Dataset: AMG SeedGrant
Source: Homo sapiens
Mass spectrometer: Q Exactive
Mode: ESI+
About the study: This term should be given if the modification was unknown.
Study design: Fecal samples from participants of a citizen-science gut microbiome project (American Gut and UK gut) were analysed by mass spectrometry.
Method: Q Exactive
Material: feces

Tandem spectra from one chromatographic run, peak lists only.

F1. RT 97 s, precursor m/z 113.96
tall: m/z 90.9481, 113.9638
medium: m/z 108.9585
short: m/z 79.0547, 86.0605, 91.0016, 91.0578, 96.0811, 97.0116, 97.0651

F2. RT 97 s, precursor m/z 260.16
tall: m/z 84.0812, 86.0969, 101.0712, 129.0659, 132.1019, 189.1231
medium: m/z 129.1023, 143.1178, 147.1125, 242.1511, 243.1705
short: m/z 101.1079, 130.0862, 171.1129, 215.1402, 242.1017, 243.1326, 260.1576

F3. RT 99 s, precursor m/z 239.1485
tall: m/z 89.0602, 133.0859
medium: m/z 239.1485
short: m/z 87.0447, 107.0706, 151.0965, 177.1120, 195.1223

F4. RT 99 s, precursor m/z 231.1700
tall: m/z 86.0969
medium: m/z 132.1019, 185.1646, 231.1701
short: m/z 118.0863, 130.0499

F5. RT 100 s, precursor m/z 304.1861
tall: m/z 159.1126, 187.1075
medium: m/z 173.0918
short: m/z 86.0969, 87.0557, 100.0760, 114.0912, 118.0863, 132.1019, 145.0970, 173.0554, 216.9975, 217.1544, 233.1497, 235.0077, 286.1767, 304.1875

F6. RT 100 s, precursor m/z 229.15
tall: m/z 86.0969, 116.0707
short: m/z 183.1128

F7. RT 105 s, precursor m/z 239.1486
tall: m/z 89.0602, 133.0859
medium: m/z 239.1487
short: m/z 87.0445, 107.0705, 151.0961, 177.1121, 195.1226

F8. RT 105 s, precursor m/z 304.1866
tall: m/z 145.0970, 159.1126, 173.0919, 187.1075
medium: m/z 86.0969, 100.0760, 132.1018, 233.1495, 286.1753
short: m/z 116.0708, 118.0864, 127.0865, 203.1389, 216.9972, 235.0075, 240.1338, 243.1333, 304.1891

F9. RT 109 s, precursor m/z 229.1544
tall: m/z 86.0969, 116.0708
medium: m/z 229.1543
short: m/z 183.1124

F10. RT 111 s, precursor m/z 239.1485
tall: m/z 89.0602, 133.0859
medium: m/z 239.1485
short: m/z 107.0707, 151.0964, 177.1119, 195.1225

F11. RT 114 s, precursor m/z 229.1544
tall: m/z 86.0969, 116.0708
medium: m/z 229.1544

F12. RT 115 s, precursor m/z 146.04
tall: m/z 113.0361, 126.0438, 133.0334, 146.0412
medium: m/z 104.0309, 117.0385, 118.0652
short: m/z 84.0813, 86.0969, 91.0231, 100.0284, 111.0205, 119.0015, 120.0256, 124.0284, 129.1025, 132.0438, 135.0490

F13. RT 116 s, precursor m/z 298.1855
tall: m/z 253.1278
medium: m/z 103.0393, 133.0859, 207.1226, 235.1174, 298.1857
short: m/z 87.0446, 89.0601, 121.0861, 131.0702, 136.0618, 147.0655, 151.0962

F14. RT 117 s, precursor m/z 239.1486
tall: m/z 89.0602, 133.0859
medium: m/z 239.1488
short: m/z 107.0705, 151.0963, 177.1119, 195.1229

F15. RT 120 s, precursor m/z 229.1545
tall: m/z 86.0969, 116.0708
medium: m/z 229.1543

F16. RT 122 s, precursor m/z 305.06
tall: m/z 200.1067, 217.1333, 261.1230, 305.0613
medium: m/z 172.0755, 226.0858, 269.0914, 270.0756, 288.0861
short: m/z 146.0814, 164.0698, 173.0924, 174.0952, 177.0428, 192.9615, 200.0705, 243.1119, 287.1018

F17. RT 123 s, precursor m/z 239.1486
tall: m/z 89.0602, 133.0859
medium: m/z 239.1487
short: m/z 87.0445, 107.0706, 151.0966, 177.1119, 195.1228

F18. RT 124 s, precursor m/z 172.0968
tall: m/z 154.0861
medium: m/z 148.9769, 172.0966
short: m/z 84.0813, 89.9403, 98.0604, 100.0397, 107.9508, 112.0760, 125.9610, 126.0914, 130.9663, 154.1200

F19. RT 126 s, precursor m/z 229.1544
tall: m/z 86.0969, 116.0708, 229.1543

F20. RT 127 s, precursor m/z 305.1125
tall: m/z 200.1067, 217.1332, 261.1228, 305.1128
medium: m/z 172.0754, 226.0858, 269.0915, 270.0756, 287.1024, 288.0862
short: m/z 110.0965, 146.0811, 164.0703, 173.0959, 200.0700, 243.1123, 244.0964, 260.0555

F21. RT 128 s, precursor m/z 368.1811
tall: m/z 159.1126, 187.1076
medium: m/z 120.0807, 157.0611, 166.0861, 175.0713, 182.0809, 203.0661
short: m/z 86.0971, 87.0559, 114.0914, 115.0502, 136.0756, 165.0547, 230.1004, 231.0856, 249.1234, 281.1134

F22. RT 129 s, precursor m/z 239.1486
tall: m/z 89.0602, 133.0859
medium: m/z 239.1492
short: m/z 86.0970, 87.0444, 107.0705, 151.0965, 177.1121, 195.1226, 216.0319

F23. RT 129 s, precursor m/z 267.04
tall: m/z 113.9639, 131.9742
medium: m/z 244.0263
short: m/z 84.0813, 86.0969, 90.9481, 97.9692, 103.0391, 111.9848, 115.9794, 120.0807, 129.9585, 130.9791, 147.9689, 148.9892, 166.0859, 172.0051, 226.0159

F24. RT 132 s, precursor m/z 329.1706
tall: m/z 285.1801, 329.1719
medium: m/z 110.0966, 154.0861, 182.0811, 283.1645
short: m/z 84.0814, 86.0968, 131.0499, 133.0642, 148.0972, 153.0411, 175.1228, 186.1241, 199.2560, 239.1757, 252.9191, 285.0984

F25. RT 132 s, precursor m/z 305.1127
tall: m/z 200.1068, 217.1333, 261.1231, 305.1128
medium: m/z 172.0755, 226.0857, 269.0915, 270.0756, 287.1020
short: m/z 146.0811, 164.0705, 173.0956, 200.0703, 216.0652, 243.1122, 244.0964, 260.0549, 288.0861

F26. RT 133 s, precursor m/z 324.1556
tall: m/z 120.0809, 131.0815, 159.0764, 166.0861
medium: m/z 86.0606, 113.0714, 207.1116, 235.1071, 306.1455, 324.1535
short: m/z 84.0814, 86.0970, 128.0705, 129.1023, 130.0864, 141.0656, 177.0873, 182.1006

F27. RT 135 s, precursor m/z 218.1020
tall: m/z 101.0236, 118.0864, 154.0861, 172.0966, 200.0915
medium: m/z 100.0396, 154.1223, 172.1329, 218.1010
short: m/z 84.0814, 86.0973, 87.1006, 88.0762, 142.0944, 148.0965, 177.0778, 195.0993, 200.1277

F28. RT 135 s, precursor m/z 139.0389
tall: m/z 95.0496, 121.0285, 139.0389
short: m/z 77.0392, 105.0451, 111.0443, 115.9705

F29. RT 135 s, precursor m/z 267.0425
tall: m/z 113.9639, 131.9742
medium: m/z 244.0264
short: m/z 84.0812, 86.0971, 90.9480, 97.9692, 103.0394, 111.9845, 115.9795, 120.0809, 130.9791, 136.0753, 147.9691, 148.9894, 166.0858, 172.0054, 226.0159

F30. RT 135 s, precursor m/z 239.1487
tall: m/z 89.0602, 133.0859
medium: m/z 239.1496
short: m/z 86.0970, 107.0706, 147.0634, 151.0965, 177.1120, 195.1227, 221.1279

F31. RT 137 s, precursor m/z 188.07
tall: m/z 118.0653, 146.0600, 160.0756, 188.0705
medium: m/z 84.0449, 86.0970, 144.0809, 170.0598
short: m/z 84.0812, 128.0708, 129.1024, 130.0856, 132.0811, 132.1016, 142.0321, 147.1131, 168.0538, 175.1189

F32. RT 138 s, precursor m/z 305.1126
tall: m/z 200.1068, 217.1334, 261.1232, 305.1132
medium: m/z 172.0756, 226.0860, 269.0917, 270.0757, 288.0859
short: m/z 173.0963, 174.0915, 200.0707, 216.0651, 243.1125, 244.0602, 244.0964, 260.0548, 287.1022

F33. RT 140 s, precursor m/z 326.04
tall: m/z 308.0266, 326.0372
medium: m/z 220.1191, 261.0309
short: m/z 86.0969, 183.1491, 211.1442, 213.1236, 232.0286, 233.0363, 236.0914, 246.0445, 260.0230, 279.0237, 280.0312, 290.1020, 295.0199, 308.1134

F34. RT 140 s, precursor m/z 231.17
tall: m/z 86.0969, 118.0864, 231.1708
medium: m/z 84.0814, 115.0867, 129.1026, 132.1021, 214.1437
short: m/z 84.0449, 100.0759, 101.0601, 116.0708, 120.0811, 147.1131, 185.1649, 196.1330, 213.1586, 214.0864

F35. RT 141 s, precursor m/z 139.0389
tall: m/z 95.0496, 121.0285, 139.0389
short: m/z 77.0392, 105.0450, 111.0441

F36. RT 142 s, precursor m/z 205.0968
tall: m/z 188.0704, 205.0970
medium: m/z 129.1023, 146.0598, 177.1020
short: m/z 84.0813, 120.0808, 123.0806, 131.0249, 136.0756, 140.0292, 144.0809, 145.0218, 154.0270, 159.0633, 159.0915, 167.0353, 187.1243

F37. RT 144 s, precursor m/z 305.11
tall: m/z 200.1068, 217.1333, 261.1231, 270.0758, 305.1144
medium: m/z 172.0753, 226.0858, 269.0915, 288.0864
short: m/z 200.0699, 243.1121, 287.1022

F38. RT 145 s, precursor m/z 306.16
tall: m/z 306.1599
medium: m/z 218.1366
short: m/z 116.0706, 172.0755, 173.0791, 200.1066, 201.1101, 217.1333, 227.0891, 244.1147, 262.1263, 270.0953, 271.0787, 288.1057, 289.0896

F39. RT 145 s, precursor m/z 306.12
tall: m/z 201.1102, 218.1366, 262.1264, 271.0789, 306.1171
medium: m/z 173.0792, 200.1067, 217.1335, 227.0891, 270.0959, 289.0891
short: m/z 116.0707, 172.0755, 244.1146, 288.1055

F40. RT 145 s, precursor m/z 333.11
tall: m/z 315.0971, 333.1087
medium: m/z 221.0555, 297.0865, 316.0812
short: m/z 84.0805, 86.0960, 95.0598, 120.0800, 121.0280, 129.1013, 177.0645, 203.0444, 222.0385, 271.1069, 298.0716

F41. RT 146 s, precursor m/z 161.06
tall: m/z 126.0439, 139.0515
medium: m/z 137.9868, 148.0567
short: m/z 78.9503, 84.0813, 101.0601, 104.0308, 113.0363, 114.9713, 117.0388, 119.0019, 135.0491

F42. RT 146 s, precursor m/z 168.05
tall: m/z 126.0439, 139.0515
medium: m/z 116.9663, 139.9821, 146.0412, 148.0568
short: m/z 84.9598, 91.0233, 104.0308, 105.9631, 113.0362, 117.0386, 120.0808, 126.9717, 144.9614, 150.0546, 155.0463, 163.0272

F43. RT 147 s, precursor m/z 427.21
tall: m/z 343.1647, 391.1860
medium: m/z 409.1960, 427.2103
short: m/z 86.0972, 120.0808, 136.0761, 196.0962, 198.0911, 218.0962, 246.1137, 250.1177, 264.1227, 265.1552, 278.1136, 286.1402, 297.1599, 373.1756

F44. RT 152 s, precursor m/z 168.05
tall: m/z 126.0439, 139.0515
medium: m/z 146.0412, 148.0568
short: m/z 91.0233, 104.0309, 113.0360, 116.9662, 117.0385, 119.0016, 130.0461, 133.0180, 133.0337, 135.0493, 139.9822, 150.9911, 155.0464, 163.0273

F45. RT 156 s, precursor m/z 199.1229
tall: m/z 170.0963, 199.1228
medium: m/z 171.0915
short: m/z 84.0812, 86.0969, 100.0761, 100.1123, 101.1075, 111.1169, 125.0024, 135.0440, 156.0804, 158.0030, 171.1491, 181.0856, 182.0964

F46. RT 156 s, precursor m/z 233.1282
tall: m/z 170.0962, 172.1119, 187.1229, 233.1286
medium: m/z 86.0969, 103.0545, 120.0808, 145.0757, 146.1176, 173.1284, 204.1015, 216.1015
short: m/z 91.0546, 106.0655, 157.0891, 189.1385, 215.0824, 215.1179

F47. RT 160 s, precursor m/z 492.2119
tall: m/z 170.0922, 218.0956, 229.1180, 246.0904, 247.1288, 375.1329
medium: m/z 102.0553, 104.0532, 183.1127, 229.0644, 358.1063, 492.2099
short: m/z 153.0659, 201.0686, 219.0796, 261.0902, 316.0955, 474.1981

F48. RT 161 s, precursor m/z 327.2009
tall: m/z 89.0602, 133.0860, 327.2009
medium: m/z 177.1120
short: m/z 87.0446, 131.0707, 195.1232, 221.1382, 239.1485, 283.1750

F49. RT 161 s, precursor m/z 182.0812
tall: m/z 136.0756, 164.0704, 182.0810
medium: m/z 164.0163, 165.0543
short: m/z 91.0545, 95.0496, 119.0493, 122.0603, 123.0441, 125.0962, 131.0630, 139.0748, 140.0704, 147.0442, 164.1065

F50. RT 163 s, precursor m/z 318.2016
tall: m/z 159.1127, 173.1283, 187.1075, 201.1232
medium: m/z 86.0969
short: m/z 84.0813, 87.0558, 114.0915, 118.0865, 132.1019, 231.1702, 300.1919, 318.2023

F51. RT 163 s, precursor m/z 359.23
tall: m/z 103.0373, 129.1001, 342.1834
medium: m/z 89.0583, 104.0406, 133.0836, 134.0870, 341.2179
short: m/z 84.0794, 86.0950, 87.0426, 90.0616, 118.0843, 147.0629, 178.1153, 236.1208, 296.1778, 324.1728

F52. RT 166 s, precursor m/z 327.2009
tall: m/z 89.0601, 133.0858, 327.2007
medium: m/z 177.1119
short: m/z 87.0444, 195.1227, 221.1384, 239.1480, 283.1752

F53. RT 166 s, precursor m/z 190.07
tall: m/z 139.0515, 161.0645, 190.0672
medium: m/z 168.0542
short: m/z 117.0387, 126.0438, 144.1022, 146.0410, 148.0568, 152.0592, 155.0463, 163.0273

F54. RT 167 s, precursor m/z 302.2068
tall: m/z 86.0969, 143.1178, 157.1334, 171.1126, 185.1283
medium: m/z 132.1019, 231.1700
short: m/z 84.0449, 84.0814, 118.0864, 129.1022, 189.1232, 201.1231, 203.1388, 284.1960, 285.1815, 302.2077

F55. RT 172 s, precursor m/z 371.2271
tall: m/z 89.0602, 133.0859, 177.1120, 371.2271
short: m/z 87.0445, 131.0703, 221.1380, 239.1487, 265.1644, 283.1747, 327.2007

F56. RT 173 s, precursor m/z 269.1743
tall: m/z 233.1533, 269.1743
medium: m/z 151.1117, 179.1065, 191.1427, 193.1223, 215.1427, 251.1637
short: m/z 95.0859, 107.0857, 109.1014, 133.1013, 135.0802, 163.1479, 173.1323, 175.1116, 187.1479, 205.1585

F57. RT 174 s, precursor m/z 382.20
tall: m/z 223.1074, 251.1023
medium: m/z 136.0756
short: m/z 86.0969, 87.0557, 120.0810, 129.1022, 132.1019, 160.0757, 173.1283, 178.0861, 275.0727, 295.1643, 323.0934, 341.1044, 359.1152, 364.1193, 382.1960

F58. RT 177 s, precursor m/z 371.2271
tall: m/z 89.0602, 133.0859, 177.1120, 371.2272
short: m/z 87.0445, 131.0697, 221.1379, 239.1477, 283.1747, 327.2008

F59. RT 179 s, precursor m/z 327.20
tall: m/z 89.0602, 133.0859, 327.2010
medium: m/z 177.1120
short: m/z 84.0813, 86.0969, 87.0443, 107.0494, 107.0705, 120.0808, 132.1017, 136.0757, 195.1222, 203.0816, 208.0284, 221.1380, 239.1487, 283.1747

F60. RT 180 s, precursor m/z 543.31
tall: m/z 357.2127
medium: m/z 155.0813, 226.1183
short: m/z 86.0970, 132.1022, 155.0698, 159.1126, 187.1070, 198.1238, 203.1385, 215.1387, 244.1290, 260.1606, 311.2068, 339.2032, 394.2067, 412.2178, 543.3164
